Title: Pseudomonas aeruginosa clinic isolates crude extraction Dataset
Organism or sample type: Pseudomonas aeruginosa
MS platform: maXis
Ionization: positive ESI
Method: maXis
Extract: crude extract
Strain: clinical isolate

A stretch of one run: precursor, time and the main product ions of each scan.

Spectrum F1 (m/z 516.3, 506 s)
VS over 50%: 248.1 / 516.3
S 20 to 50%: 202.1 / 266.1 / 344.2 / 404.2 / 456.3
M 5 to 20%: 85.8 / 103.7 / 127.1 / 130.8 / 160.6 / 184.5 / 197.1 / 199.1 / 231.1 / 231.1 / 233.1 / 237.1 / 249.1 / 263.8 / 274.1 / 321.2 / 321.7 / 324.3 / 339.2 / 342.2 / 345.2 / 373.5 / 400.2 / 406.2 / 422.4 / 457.3 / 458.3 / 496.1 / 513.4

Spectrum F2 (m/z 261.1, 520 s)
VS over 50%: 175.1
S 20 to 50%: 147.1 / 188.1 / 261.2
M 5 to 20%: 45.9 / 55.1 / 67.2 / 96.2 / 122.3 / 126.1 / 134.6 / 144.3 / 146.1 / 148.1 / 150.6 / 158.0 / 158.9 / 159.0 / 159.9 / 161.0 / 169.4 / 173.1 / 175.0 / 177.1 / 183.5 / 184.1 / 185.9 / 187.1 / 197.8 / 200.1 / 200.9 / 203.1 / 235.9 / 246.1 / 257.1 / 261.1

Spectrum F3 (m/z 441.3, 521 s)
VS over 50%: 441.3
M 5 to 20%: 108.0 / 135.1 / 141.0 / 145.1 / 161.0 / 162.7 / 163.0 / 167.0 / 188.2 / 201.1 / 205.1 / 211.1 / 226.1 / 239.9 / 240.9 / 283.6 / 299.2 / 299.9 / 310.2 / 317.1 / 324.2 / 327.2 / 328.2 / 331.2 / 336.9 / 341.2 / 362.8 / 369.3 / 379.2 / 381.9 / 395.2 / 407.9 / 410.3 / 416.1 / 438.5

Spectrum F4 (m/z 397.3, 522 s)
VS over 50%: 397.3
M 5 to 20%: 47.5 / 90.5 / 138.0 / 153.0 / 167.9 / 181.0 / 189.2 / 221.0 / 227.4 / 233.0 / 235.0 / 237.1 / 245.2 / 257.1 / 270.0 / 272.9 / 276.2 / 283.1 / 294.2 / 295.2 / 304.9 / 328.2 / 328.3 / 336.2 / 346.2 / 349.0 / 350.9 / 373.2 / 392.1 / 394.8 / 395.4
W up to 5%: 167.7 / 314.1 / 321.2 / 350.3

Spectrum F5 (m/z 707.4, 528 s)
VS over 50%: 707.4
M 5 to 20%: 506.8 / 637.4
W up to 5%: 47.8 / 135.1 / 149.1 / 265.2 / 270.2 / 277.1 / 277.2 / 278.2 / 328.2 / 335.2 / 339.1 / 348.2 / 364.2 / 405.8 / 410.2 / 414.8 / 441.1 / 463.3 / 481.4 / 507.1 / 530.8 / 549.5 / 562.8 / 563.5 / 569.4 / 580.7 / 600.7 / 618.8 / 628.2 / 657.5 / 704.3 / 704.4 / 707.5

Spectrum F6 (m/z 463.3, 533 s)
VS over 50%: 351.2 / 463.3
M 5 to 20%: 50.2 / 112.6 / 135.1 / 141.0 / 143.9 / 156.1 / 157.1 / 159.0 / 163.0 / 177.2 / 211.1 / 257.2 / 262.9 / 267.8 / 283.6 / 294.6 / 294.8 / 298.6 / 324.3 / 327.2 / 331.2 / 348.3 / 352.2 / 353.2 / 354.2 / 389.1 / 407.1 / 435.8 / 446.0 / 461.8 / 463.5
W up to 5%: 147.2 / 161.1 / 405.3

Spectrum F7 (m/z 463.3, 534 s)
VS over 50%: 463.3
S 20 to 50%: 351.2
M 5 to 20%: 75.3 / 96.5 / 141.1 / 352.2 / 353.2 / 458.3
W up to 5%: 88.7 / 109.1 / 130.0 / 139.0 / 155.4 / 157.0 / 159.0 / 160.8 / 161.1 / 175.6 / 183.0 / 195.9 / 239.0 / 254.8 / 259.2 / 290.0 / 300.1 / 337.6 / 343.9 / 347.7 / 355.9 / 397.7 / 402.8 / 407.3 / 435.8 / 441.3 / 448.9 / 461.3

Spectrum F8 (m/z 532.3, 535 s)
VS over 50%: 532.3
S 20 to 50%: 463.3 / 464.3
M 5 to 20%: 145.1 / 149.5 / 162.5 / 163.1 / 166.1 / 166.2 / 167.1 / 185.1 / 208.1 / 227.1 / 241.1 / 255.1 / 255.1 / 323.2 / 327.2 / 328.9 / 336.2 / 337.3 / 351.2 / 395.7 / 398.9 / 425.4 / 431.0 / 437.2 / 462.9 / 465.3 / 483.3 / 491.3 / 514.6 / 529.3 / 529.4 / 532.4 / 532.6

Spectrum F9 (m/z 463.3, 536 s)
VS over 50%: 463.3
S 20 to 50%: 351.2
M 5 to 20%: 141.1 / 207.2 / 237.6 / 239.0 / 265.1 / 274.1 / 295.1 / 352.2 / 353.2 / 369.2
W up to 5%: 142.1 / 159.1 / 160.1 / 172.8 / 191.0 / 191.1 / 194.1 / 219.2 / 222.9 / 253.1 / 255.2 / 277.1 / 328.2 / 333.1 / 337.2 / 399.3 / 400.0 / 407.2 / 420.2 / 423.3 / 451.2 / 457.7 / 461.3 / 461.4

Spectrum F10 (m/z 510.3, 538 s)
VS over 50%: 510.3
M 5 to 20%: 133.1 / 135.1 / 144.6 / 203.1 / 205.1 / 210.1 / 242.9 / 244.1 / 271.3 / 278.1 / 285.3 / 288.2 / 306.9 / 313.3 / 322.8 / 323.2 / 323.3 / 327.3 / 327.8 / 329.2 / 331.3 / 336.3 / 336.7 / 340.3 / 359.8 / 362.3 / 366.8 / 392.2 / 409.2 / 410.9 / 441.3 / 444.2 / 470.3 / 507.3 / 507.4

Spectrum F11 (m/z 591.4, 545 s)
VS over 50%: 591.4
S 20 to 50%: 479.2
M 5 to 20%: 588.3 / 589.5
W up to 5%: 65.0 / 124.7 / 159.0 / 182.0 / 187.1 / 214.2 / 227.0 / 230.2 / 230.4 / 252.9 / 255.1 / 285.7 / 286.2 / 320.8 / 322.9 / 341.0 / 367.1 / 405.3 / 414.8 / 458.8 / 459.2 / 461.2 / 474.8 / 478.9 / 483.1 / 504.6 / 517.3 / 517.8 / 525.0 / 563.2 / 564.7 / 589.5

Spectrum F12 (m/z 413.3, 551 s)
VS over 50%: 189.0 / 301.1 / 413.3
S 20 to 50%: 171.0 / 190.0 / 302.1
M 5 to 20%: 64.6 / 68.2 / 69.5 / 70.6 / 71.7 / 120.6 / 123.4 / 131.1 / 138.2 / 148.0 / 151.1 / 163.6 / 172.0 / 172.4 / 185.9 / 189.0 / 247.1 / 263.3 / 300.7 / 300.9 / 303.1 / 311.2 / 319.1 / 350.9 / 372.2 / 384.9 / 388.3 / 407.7 / 411.3 / 413.3

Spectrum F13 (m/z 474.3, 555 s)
VS over 50%: 474.3
S 20 to 50%: 362.2
M 5 to 20%: 125.1 / 153.0 / 171.1 / 250.1 / 253.1 / 301.1 / 360.2 / 363.2 / 365.2 / 366.2 / 472.3
W up to 5%: 54.1 / 89.7 / 92.1 / 92.4 / 94.2 / 97.1 / 134.0 / 219.0 / 223.0 / 226.3 / 233.1 / 241.0 / 248.1 / 251.1 / 257.2 / 295.1 / 305.2 / 360.2 / 361.2 / 383.2 / 417.3 / 431.2 / 451.6

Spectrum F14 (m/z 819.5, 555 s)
VS over 50%: 429.2
S 20 to 50%: 413.3 / 430.2
M 5 to 20%: 226.9 / 362.9 / 414.3 / 431.2
W up to 5%: 454.2

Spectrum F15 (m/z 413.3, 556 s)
VS over 50%: 189.0 / 301.1 / 413.3
S 20 to 50%: 171.0
M 5 to 20%: 53.3 / 99.8 / 114.5 / 131.9 / 133.3 / 137.3 / 138.2 / 141.0 / 185.1 / 187.0 / 196.4 / 207.0 / 229.8 / 231.0 / 256.9 / 281.2 / 282.9 / 286.2 / 287.2 / 294.9 / 301.1 / 303.1 / 311.9 / 315.0 / 316.0 / 319.1 / 320.6 / 327.2 / 330.3 / 371.1 / 411.3 / 413.3

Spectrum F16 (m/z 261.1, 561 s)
VS over 50%: 175.1
S 20 to 50%: 176.1 / 261.2
M 5 to 20%: 47.7 / 49.1 / 50.3 / 58.8 / 59.7 / 61.7 / 68.2 / 77.7 / 81.5 / 86.8 / 106.2 / 112.8 / 120.1 / 129.3 / 145.6 / 146.1 / 147.1 / 160.0 / 161.0 / 162.1 / 163.2 / 174.0 / 186.0 / 188.1 / 189.1 / 190.1 / 190.2 / 202.1 / 202.1 / 232.1 / 233.1 / 248.1 / 261.1

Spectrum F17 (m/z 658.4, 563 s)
VS over 50%: 658.4
S 20 to 50%: 246.1
M 5 to 20%: 79.1 / 94.3 / 133.0 / 144.1 / 151.0 / 226.9 / 233.6 / 274.1 / 288.8 / 292.1 / 292.2 / 352.8 / 386.2 / 387.2 / 414.2 / 457.2 / 463.2 / 486.3 / 489.3 / 496.3 / 502.8 / 512.4 / 523.2 / 528.3 / 549.4 / 555.8 / 586.1 / 587.4 / 593.4 / 598.4 / 599.4 / 640.4 / 655.4 / 656.3

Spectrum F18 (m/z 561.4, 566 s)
VS over 50%: 561.4
S 20 to 50%: 237.1 / 238.1 / 308.9 / 559.4 / 561.3
M 5 to 20%: 55.6 / 78.0 / 102.6 / 103.0 / 126.4 / 151.1 / 173.1 / 174.1 / 183.2 / 186.1 / 207.0 / 220.9 / 226.9 / 240.9 / 281.1 / 282.3 / 285.7 / 330.9 / 340.6 / 380.9 / 381.3 / 390.2 / 422.2 / 449.2 / 454.8 / 461.3 / 491.3 / 559.3 / 559.5 / 561.2

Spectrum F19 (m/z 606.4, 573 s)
VS over 50%: 322.2
S 20 to 50%: 276.2 / 323.2 / 606.4
M 5 to 20%: 83.7 / 159.0 / 203.9 / 219.6 / 259.2 / 266.0 / 275.9 / 277.2 / 286.2 / 298.9 / 308.1 / 321.9 / 336.2 / 413.3 / 416.3 / 433.3 / 467.8 / 474.8 / 476.3 / 478.4 / 494.3 / 535.3 / 537.3 / 537.5 / 539.4 / 543.1 / 543.7 / 545.4 / 560.7 / 565.1 / 578.3 / 603.6

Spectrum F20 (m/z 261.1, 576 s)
VS over 50%: 175.1
S 20 to 50%: 261.2
M 5 to 20%: 74.2 / 75.7 / 111.7 / 118.4 / 128.1 / 146.1 / 147.1 / 156.2 / 156.4 / 157.5 / 166.4 / 174.5 / 174.9 / 175.8 / 176.1 / 177.4 / 186.1 / 188.1 / 189.1 / 190.1 / 194.7 / 202.1 / 209.0 / 214.1 / 216.6 / 223.6 / 231.0 / 234.1 / 236.9 / 244.1 / 245.1 / 248.1 / 248.6 / 261.1

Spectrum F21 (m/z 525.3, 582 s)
VS over 50%: 285.1 / 313.2
S 20 to 50%: 314.2 / 525.3
M 5 to 20%: 235.2 / 263.2 / 284.1 / 286.1 / 287.1 / 315.2

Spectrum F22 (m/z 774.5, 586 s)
VS over 50%: 774.5
S 20 to 50%: 226.9 / 772.5
M 5 to 20%: 112.3 / 159.0 / 217.1 / 226.6 / 285.1 / 353.2 / 362.9 / 386.2 / 421.0 / 430.9 / 439.0 / 463.1 / 464.1 / 530.3 / 563.8 / 571.3 / 572.3 / 627.7 / 670.8 / 673.5 / 706.5 / 765.6 / 774.4
W up to 5%: 195.0 / 232.9 / 253.2 / 295.1 / 317.8 / 337.1 / 503.4 / 547.2 / 716.5 / 754.7

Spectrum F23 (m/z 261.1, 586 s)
VS over 50%: 175.1
S 20 to 50%: 132.0 / 189.1 / 261.1 / 261.2
M 5 to 20%: 45.5 / 47.7 / 47.9 / 67.4 / 90.7 / 91.8 / 94.0 / 95.6 / 100.4 / 102.7 / 108.1 / 112.2 / 119.4 / 119.7 / 129.2 / 130.0 / 131.4 / 144.1 / 145.1 / 147.1 / 158.1 / 158.3 / 176.1 / 188.1 / 190.1 / 218.2 / 218.8 / 231.1 / 245.1 / 248.1 / 249.1

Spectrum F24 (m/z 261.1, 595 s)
VS over 50%: 175.1
S 20 to 50%: 147.1 / 261.1 / 261.2
M 5 to 20%: 58.1 / 64.6 / 67.1 / 76.3 / 87.5 / 92.7 / 94.3 / 107.9 / 111.3 / 114.8 / 115.1 / 130.1 / 135.0 / 143.0 / 150.9 / 164.4 / 164.6 / 172.1 / 174.0 / 174.1 / 176.1 / 186.0 / 188.1 / 189.1 / 232.0 / 244.1 / 245.1 / 247.1 / 247.1 / 248.1 / 249.1 / 259.1

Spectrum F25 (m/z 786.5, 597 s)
VS over 50%: 786.5
M 5 to 20%: 226.9 / 242.9 / 308.9 / 362.9 / 380.9 / 430.9 / 452.1 / 458.2 / 534.8 / 601.5 / 603.8 / 669.4 / 688.8 / 726.5 / 728.5 / 728.5
W up to 5%: 45.1 / 96.6 / 159.0 / 230.8 / 328.2 / 329.3 / 445.4 / 447.9 / 516.8 / 520.3 / 554.8 / 572.3 / 574.3 / 593.4 / 606.8 / 628.4 / 701.5 / 718.5 / 760.8

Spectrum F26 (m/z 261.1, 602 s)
VS over 50%: 175.1
S 20 to 50%: 147.1 / 261.1 / 261.2
M 5 to 20%: 45.7 / 47.4 / 48.0 / 61.7 / 75.6 / 87.3 / 88.9 / 109.0 / 129.1 / 144.0 / 158.1 / 160.3 / 162.3 / 165.5 / 176.1 / 177.1 / 179.1 / 188.1 / 189.1 / 192.7 / 207.3 / 230.1 / 231.1 / 235.1 / 245.1 / 245.1 / 246.1 / 248.1 / 249.1 / 258.1 / 258.2 / 261.5

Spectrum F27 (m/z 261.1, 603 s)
VS over 50%: 175.1 / 261.1
S 20 to 50%: 188.1 / 202.1 / 261.2
M 5 to 20%: 48.4 / 51.7 / 55.7 / 57.9 / 69.9 / 77.1 / 77.8 / 85.4 / 94.0 / 104.0 / 124.8 / 140.8 / 141.1 / 143.1 / 146.1 / 147.1 / 156.4 / 161.0 / 174.2 / 174.8 / 177.0 / 186.9 / 190.1 / 195.2 / 239.0 / 241.9 / 245.1 / 247.1 / 248.1 / 248.1 / 259.2

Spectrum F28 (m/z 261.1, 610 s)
VS over 50%: 175.1
S 20 to 50%: 146.1 / 176.1 / 188.1 / 261.2
M 5 to 20%: 50.1 / 58.5 / 64.6 / 65.8 / 84.9 / 87.9 / 89.5 / 101.1 / 104.1 / 106.4 / 119.1 / 121.2 / 127.1 / 129.5 / 130.1 / 133.1 / 136.3 / 136.4 / 136.6 / 141.3 / 146.1 / 147.1 / 158.7 / 161.1 / 174.1 / 189.1 / 204.2 / 234.1 / 247.1 / 248.1 / 261.1

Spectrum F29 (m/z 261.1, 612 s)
VS over 50%: 175.1 / 261.2
S 20 to 50%: 147.1 / 189.1 / 247.1 / 248.1 / 261.1
M 5 to 20%: 46.1 / 56.4 / 56.6 / 58.9 / 67.9 / 82.7 / 95.1 / 99.4 / 108.8 / 121.6 / 125.1 / 127.5 / 134.1 / 146.6 / 155.9 / 159.1 / 167.4 / 171.0 / 172.7 / 175.0 / 176.0 / 176.1 / 183.5 / 188.1 / 206.9 / 210.8 / 234.1 / 244.1 / 245.1

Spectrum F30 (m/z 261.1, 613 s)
VS over 50%: 175.1
S 20 to 50%: 146.1
M 5 to 20%: 47.7 / 53.9 / 59.3 / 61.5 / 77.0 / 86.9 / 87.8 / 95.1 / 100.0 / 113.3 / 115.0 / 117.1 / 128.0 / 129.5 / 130.1 / 147.1 / 153.8 / 154.0 / 164.1 / 176.1 / 177.1 / 188.0 / 188.1 / 189.1 / 192.1 / 205.1 / 214.1 / 216.1 / 230.8 / 239.3 / 245.1 / 249.3 / 261.1 / 261.2
